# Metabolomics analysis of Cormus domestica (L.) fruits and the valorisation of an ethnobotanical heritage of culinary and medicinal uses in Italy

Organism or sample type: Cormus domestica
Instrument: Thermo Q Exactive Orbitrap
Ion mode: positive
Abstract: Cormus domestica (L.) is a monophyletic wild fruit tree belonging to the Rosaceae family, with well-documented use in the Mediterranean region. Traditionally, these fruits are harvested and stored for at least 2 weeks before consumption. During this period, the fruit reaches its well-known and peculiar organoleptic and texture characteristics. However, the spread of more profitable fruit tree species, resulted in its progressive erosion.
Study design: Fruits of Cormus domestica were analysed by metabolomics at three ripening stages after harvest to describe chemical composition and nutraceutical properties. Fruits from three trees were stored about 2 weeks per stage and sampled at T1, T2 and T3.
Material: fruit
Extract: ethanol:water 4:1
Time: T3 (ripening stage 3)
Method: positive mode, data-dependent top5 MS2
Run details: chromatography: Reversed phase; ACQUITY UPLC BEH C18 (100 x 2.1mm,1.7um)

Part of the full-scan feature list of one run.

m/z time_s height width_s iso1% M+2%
351.1049 270 3.5e6 3 17 -
225.1094 270 2.2e6 5 - -
346.1495 270 1.8e6 3 - -
281.0995 270 2.6e6 4 - -
341.1570 270 2.1e6 7 17 -
155.1065 270 1.9e6 6 - -
293.1360 270 1.3e6 6 - -
281.1359 270 1.2e6 4 - -
129.0521 271 5.8e6 236 - -
134.9963 271 4.9e6 3 - -
264.1958 271 4.8e6 4 - -
125.0388 271 4.1e6 229 - -
136.9895 271 2.3e6 202 - -
143.0338 271 1.6e6 12 - -
128.1069 271 6.9e5 4 - -
207.0627 271 5.6e5 3 - -
150.1276 271 5.3e5 28 - -
389.1780 272 3.1e6 3 17 -
291.1202 272 2.2e6 4 - -
183.0626 272 2.1e6 3 - -
123.0438 272 9.8e5 4 - -
367.1361 272 8.3e5 3 - -
325.1256 272 6.8e5 9 - -
193.0495 273 1.8e6 3 - -
233.0419 273 1.4e6 3 - -
228.0865 273 9.8e5 3 - -
299.1101 273 7.7e5 5 - -
294.1911 274 2.2e6 3 - -
255.1201 274 2.1e6 5 - -
287.0891 274 1.5e6 3 - -
521.2204 274 1.2e6 3 - -
197.1175 274 9.9e5 5 - -
189.1120 274 9.9e5 4 - -
197.0780 274 9.6e5 5 - -
248.1492 274 5.4e5 7 - -
153.1273 274 4.0e6 4 - -
362.2412 274 3.7e6 4 - -
261.1121 274 3.0e6 3 - -
306.1911 274 2.9e6 6 16 -
278.1598 274 2.6e6 6 - -
115.0753 274 2.3e6 12 - -
319.1151 274 1.9e6 4 - -
340.2593 274 1.5e6 3 - -
299.0891 274 1.4e6 6 - -
199.0940 274 5.0e5 8 - -
243.1227 275 7.9e5 6 - -
128.1433 275 4.7e5 6 - -
207.0990 276 5.1e6 13 11 -
146.1538 276 2.7e6 5 - -
385.1467 276 9.2e5 5 - -
257.1721 276 8.4e5 3 - -
201.1122 276 8.3e5 6 - -
202.1436 276 6.3e5 7 - -
258.1335 276 5.0e5 7 - -
235.1902 276 4.7e5 3 - -
279.1207 277 2.4e6 5 - -
185.1173 277 1.8e6 13 13 -
285.1308 277 1.5e6 6 - -
230.1749 277 7.7e5 9 - -
371.1674 277 6.1e5 12 - -
134.9963 278 4.7e6 11 - -
173.9848 278 2.8e6 125 - -
345.1519 278 8.9e5 5 - -
169.0497 278 8.8e5 4 - -
272.1491 278 7.1e5 3 - -
295.1152 279 5.6e6 4 - -
215.1252 279 5.4e6 18 9 -
107.0855 279 3.4e6 20 - -
151.1116 279 2.7e6 20 12 -
407.2627 279 2.2e6 3 - -
375.1260 279 2.1e6 3 - -
159.1015 279 2.0e6 3 - -
290.1597 279 1.3e6 4 - -
135.1167 279 1.0e6 7 - -
177.1120 279 9.9e5 3 - -
318.1911 279 9.1e5 3 - -
163.1116 279 8.6e5 4 - -
370.1706 279 7.9e5 3 - -
119.0855 279 5.9e5 6 - -
247.0939 279 5.7e5 9 - -
126.0913 279 4.9e5 3 - -
273.1329 279 4.7e5 6 - -
187.1328 279 6.2e6 7 12 9
169.1222 279 4.5e6 19 9 -
387.2011 279 2.4e6 4 23 -
183.0655 279 1.7e6 4 - -
225.1483 279 1.1e6 3 - -
250.2011 279 1.1e6 4 - -
149.0960 279 1.1e6 5 - -
352.2328 279 7.3e5 3 - -
345.1309 279 7.0e5 4 - -
157.1222 279 6.6e5 8 - -
161.1323 279 6.6e5 3 - -
324.2016 279 5.8e5 2 - -
393.2094 280 5.7e6 3 - -
388.2540 280 3.0e6 3 - -
121.1011 280 1.3e6 24 - -
371.2275 280 1.1e6 3 - -
131.0702 280 7.7e5 22 - -
469.1679 280 5.1e5 6 - -
294.1911 281 3.6e6 4 - -
245.1859 281 3.1e6 3 - -
306.1911 281 2.5e6 4 - -
278.1598 281 2.2e6 3 - -
407.1886 281 1.9e6 4 - -
287.0891 281 1.8e6 4 - -
421.1679 281 1.4e6 4 - -
299.0891 281 1.1e6 3 - -
402.2332 281 1.1e6 3 - -
181.1222 281 1.0e6 5 - -
416.2125 281 9.6e5 3 - -
193.0496 282 5.9e6 4 - -
251.0889 282 4.8e6 4 - -
377.0842 282 4.6e6 4 - -
378.2362 282 2.4e6 5 19 -
410.2624 282 1.9e6 5 20 -
355.1023 282 1.8e6 4 - -
274.1648 282 1.5e6 4 - -
356.2543 282 1.4e6 5 - -
246.1335 282 9.5e5 4 - -
244.1907 282 4.8e5 6 - -
249.1096 283 5.7e6 5 13 -
153.1273 283 3.2e6 4 - -
272.1855 283 1.7e6 5 - -
244.1542 283 1.5e6 5 - -
277.1046 284 3.7e6 3 - -
471.1836 284 3.6e6 3 22 -
221.1146 284 1.7e6 6 - -
272.1491 284 1.4e6 3 - -
300.1804 284 1.3e6 3 - -
287.1488 284 1.3e6 4 - -
213.1093 285 2.5e6 3 - -
295.1516 285 8.4e5 5 - -
411.1988 285 8.3e5 3 - -
263.0889 285 6.7e5 6 - -
95.0854 286 7.4e5 21 - -
321.1308 286 6.5e5 7 - -
173.1535 287 3.5e6 3 - -
353.1570 287 3.0e6 3 18 -
191.1641 287 2.5e6 3 - -
373.1832 287 1.9e6 4 - -
155.1429 287 1.1e6 3 - -
137.1324 287 7.8e5 4 - -
235.0939 287 2.5e6 3 - -
229.1045 287 1.2e6 4 - -
195.1016 287 7.0e5 3 - -
134.9963 288 5.0e6 7 - -
265.1046 288 3.2e6 5 - -
181.0831 288 2.2e6 18 - -
259.0707 288 2.0e6 5 - -
281.1359 288 9.9e5 20 - -
288.1805 288 9.6e5 9 - -
248.1128 288 6.2e5 3 - -
139.9528 288 5.5e5 240 - -
261.0678 288 5.0e5 5 - -
191.0677 289 4.6e6 4 10 -
278.1598 289 3.0e6 3 - -
306.1910 289 2.5e6 4 - -
109.0647 289 2.4e6 6 - -
204.1229 289 1.1e6 4 - -
452.3593 289 9.6e5 3 - -
232.1542 289 9.5e5 5 - -
260.1492 289 9.3e5 4 - -
367.1726 289 5.9e5 14 - -
269.1359 290 4.5e6 4 12 -
277.1046 290 3.0e6 4 - -
299.0891 290 1.2e6 3 - -
300.1805 290 1.1e6 4 - -
505.2254 290 5.7e5 5 - -
293.1358 291 1.4e6 9 16 -
183.0624 291 1.0e6 5 - -
227.0888 292 4.8e6 4 - -
205.1070 292 1.4e6 3 - -
187.0965 292 1.3e6 7 - -
162.9915 292 1.3e6 15 - -
137.0596 292 7.3e5 38 - -
111.0804 292 3.2e6 4 - -
167.1066 292 3.2e6 5 11 -
279.1202 292 2.4e6 4 - -
125.0960 292 2.4e6 3 - -
244.1542 292 2.3e6 5 - -
230.1750 292 1.8e6 3 - -
297.1308 292 1.7e6 11 - -
143.0338 292 1.6e6 24 - -
153.1273 292 1.5e6 4 - -
173.0809 292 9.5e5 3 - -
155.0702 292 8.8e5 12 - -
139.0752 293 4.4e6 5 8 -
211.1324 293 3.9e6 2 15 -
274.2012 293 3.8e6 3 14 -
223.0938 293 3.4e6 5 11 -
285.1308 293 3.0e6 6 15 -
246.1699 293 2.3e6 4 - -
167.0703 293 2.2e6 4 - -
229.1434 293 1.3e6 3 - -
135.1167 293 1.1e6 4 - -
147.1167 293 1.0e6 3 - -
193.1224 293 8.4e5 4 - -
199.0964 293 6.6e5 6 - -
201.1122 293 6.5e5 5 - -
267.0993 293 6.0e5 3 - -
255.0837 293 5.4e5 3 - -
249.1096 294 4.1e6 7 11 -
239.0888 294 2.6e6 12 10 -
305.0655 294 2.3e6 3 - -
155.1065 294 1.5e6 37 - -
116.1069 294 1.2e6 5 - -
373.1831 294 1.2e6 4 - -
217.1045 294 7.8e5 90 - -
211.0937 295 2.2e6 4 - -
297.1672 295 8.8e5 5 - -
273.1307 295 5.9e5 4 - -
199.1301 295 5.5e5 6 - -
251.0889 296 6.1e6 4 12 -
437.2355 296 4.8e6 3 - -
253.1409 296 3.5e6 4 - -
432.2801 296 3.1e6 3 - -
253.1045 296 2.1e6 11 13 -
246.1335 296 2.0e6 4 - -
229.1070 296 1.8e6 4 - -
292.2306 296 1.7e6 3 - -
209.1535 296 6.2e5 4 - -
263.1252 296 5.9e5 4 - -
311.1940 296 2.8e6 3 - -
465.1942 296 1.7e6 2 - -
451.2148 296 1.7e6 3 - -
446.2594 296 1.2e6 3 - -
114.0913 297 5.7e6 4 - -
260.2332 297 1.5e6 3 - -
169.0498 297 5.7e5 4 - -
257.1721 298 1.6e6 7 - -
253.1311 298 1.3e6 3 - -
353.1570 298 1.2e6 4 - -
235.1903 298 6.1e5 6 - -
199.1691 298 5.6e5 8 - -
251.1252 299 4.9e6 4 - -
294.1911 299 3.9e6 4 13 -
211.1329 299 2.1e6 3 - -
287.0891 299 1.6e6 4 - -
162.9915 299 1.4e6 12 - -
274.2012 299 1.3e6 3 - -
266.1598 299 1.0e6 3 - -
179.1067 299 8.3e5 9 - -
231.1226 299 5.0e5 4 - -
210.1099 300 4.5e6 3 - -
170.1174 300 4.1e6 3 - -
400.2176 300 2.9e6 4 - -
277.1046 300 2.4e6 4 - -
188.1280 300 2.1e6 3 - -
255.1222 300 2.0e6 4 - -
163.0388 300 1.7e6 4 - -
153.0337 300 1.2e6 203 - -
195.0653 300 1.1e6 6 - -
181.1221 300 1.1e6 5 - -
375.1988 300 9.9e5 3 - -
415.1936 300 9.9e5 3 - -
291.1201 300 8.8e5 8 - -
142.1225 300 7.7e5 3 - -
300.1803 300 6.5e5 8 - -
202.1437 300 6.1e5 4 - -
274.1648 300 3.1e6 9 16 -
209.0781 300 1.9e6 4 - -
127.0752 300 1.8e6 5 - -
187.0965 300 1.2e6 4 - -
597.1426 300 1.2e6 3 - -
221.1145 300 1.1e6 4 - -
131.0338 300 1.0e6 4 - -
291.0975 301 3.9e6 3 15 -
302.1961 301 2.4e6 6 19 -
313.0794 301 1.7e6 3 - -
257.1382 301 1.3e6 5 - -
167.0705 301 5.6e5 14 - -
295.0942 301 5.2e5 5 - -
273.0756 302 1.1e6 3 - -
207.1379 302 1.0e6 6 - -
111.1167 302 9.6e5 4 - -
247.1303 302 4.8e5 6 - -
366.2122 303 2.8e6 2 - -
173.9848 303 2.7e6 21 - -
237.1162 303 1.9e6 10 - -
387.1414 303 1.0e6 3 - -
267.1678 303 1.0e6 3 - -
251.1253 304 6.1e6 3 - -
285.1308 304 6.0e6 3 12 -
563.2098 304 4.0e6 5 30 -
211.1328 304 1.8e6 3 - -
274.2012 304 1.6e6 3 - -
133.1011 304 1.4e6 4 - -
308.2067 304 9.3e5 3 - -
331.1539 304 9.3e5 4 - -
558.2545 304 7.0e5 3 - -
198.1276 304 5.9e5 8 - -
325.1621 305 1.0e6 9 - -
307.1152 305 9.2e5 7 - -
127.1116 305 8.9e5 5 - -
299.1467 305 7.1e5 5 - -
115.0389 305 1.8e6 11 - -
143.0337 305 1.5e6 3 - -
438.0853 305 1.1e6 4 - -
435.1285 305 1.0e6 5 - -
434.2020 306 4.4e6 3 20 -
264.1441 306 4.0e6 11 12 -
237.1097 306 2.2e6 6 - -
257.0420 306 1.7e6 11 - -
303.0387 306 8.1e5 10 - -
455.1313 306 7.9e5 3 - -
153.0546 306 6.9e5 10 - -
260.1857 306 6.9e5 4 - -
265.1046 307 2.7e6 11 14 -
357.1519 307 1.3e6 8 - -
295.1152 307 1.2e6 9 - -
191.1641 307 1.2e6 3 - -
331.1726 307 9.2e5 4 - -
219.1005 307 8.9e5 5 - -
263.0890 307 4.9e5 3 - -
313.1258 307 4.7e5 6 - -
173.1535 308 5.7e6 4 - -
278.2114 308 4.5e6 3 - -
283.1516 308 4.2e6 4 14 -
341.1570 308 4.0e6 6 18 -
279.1203 308 3.3e6 3 - -
155.1429 308 1.9e6 6 - -
355.1726 308 1.4e6 6 - -
137.1324 308 1.2e6 4 - -
146.0599 308 1.0e6 4 - -
274.1648 308 1.0e6 4 - -
302.1962 308 9.5e5 4 - -
336.2016 308 7.4e5 3 - -
357.1310 308 5.3e5 3 - -
306.2275 308 5.3e5 7 - -
405.1730 309 1.5e6 3 - -
379.0998 309 8.8e5 3 - -
218.1386 309 3.4e6 3 - -
481.2618 309 3.3e6 2 - -
476.3065 309 3.2e6 2 22 -
197.1173 309 2.5e6 5 - -
137.0960 309 1.7e6 7 - -
239.0889 309 1.7e6 5 - -
201.1122 309 1.3e6 4 - -
253.1408 309 1.2e6 9 - -
246.1699 309 1.1e6 5 - -
390.2362 309 9.1e5 3 - -
387.1989 309 7.6e5 11 - -
294.1912 310 5.0e6 4 - -
266.1598 310 1.4e6 4 - -
509.2203 310 1.4e6 2 - -
457.1103 310 1.4e6 6 - -
495.2412 310 1.3e6 3 - -
287.0891 310 1.1e6 4 - -
245.1382 310 5.0e5 8 - -
248.1492 310 4.7e5 5 - -
134.9964 311 5.5e6 31 - -
309.1308 311 2.0e6 7 15 -
273.0757 311 1.4e6 3 - -
299.1829 311 8.9e5 5 - -
332.2067 311 5.7e5 7 - -
351.1414 311 5.0e5 16 - -
304.1754 311 4.7e5 7 - -
169.0858 312 3.4e6 9 10 -
297.1309 312 1.7e6 5 - -
517.2252 312 1.7e6 4 - -
162.9915 312 1.3e6 13 - -
419.2250 312 8.9e5 8 - -
227.1277 313 3.3e6 5 - -
249.1097 313 2.9e6 7 13 -
255.1565 313 2.0e6 5 - -
143.0337 313 1.4e6 7 - -
411.1988 313 1.2e6 6 - -
209.1535 313 1.1e6 5 - -
579.1708 313 1.0e6 3 - -
171.1378 313 8.0e5 12 - -
389.2168 313 7.8e5 2 - -
167.1066 314 6.1e6 4 10 -
364.1965 314 3.1e6 3 - -
121.1011 314 2.0e6 5 - -
202.1436 314 1.3e6 3 - -
244.1543 314 8.5e5 7 - -
438.2574 314 8.4e5 4 - -
272.1855 314 8.4e5 5 - -
385.1259 314 7.8e5 3 - -
406.2311 314 6.6e5 4 - -
384.2490 314 4.8e5 3 - -
109.1011 315 5.4e6 4 8 -
213.1094 315 4.2e6 3 - -
127.1116 315 2.0e6 4 - -
357.1519 315 1.3e6 4 - -
279.1703 315 1.1e6 6 - -
461.1991 315 9.7e5 3 - -
324.2016 315 8.5e5 4 - -
345.1310 315 7.9e5 4 - -
352.2329 315 5.4e5 5 - -
290.1962 316 4.3e6 7 13 -
285.1309 316 4.2e6 4 - -
262.1649 316 1.8e6 8 - -
345.1519 316 1.8e6 6 - -
218.1386 316 7.7e5 4 - -
283.0942 316 7.6e5 10 - -
182.1902 316 4.9e5 5 - -
253.1045 317 1.9e6 4 - -
172.1331 317 9.1e5 15 - -
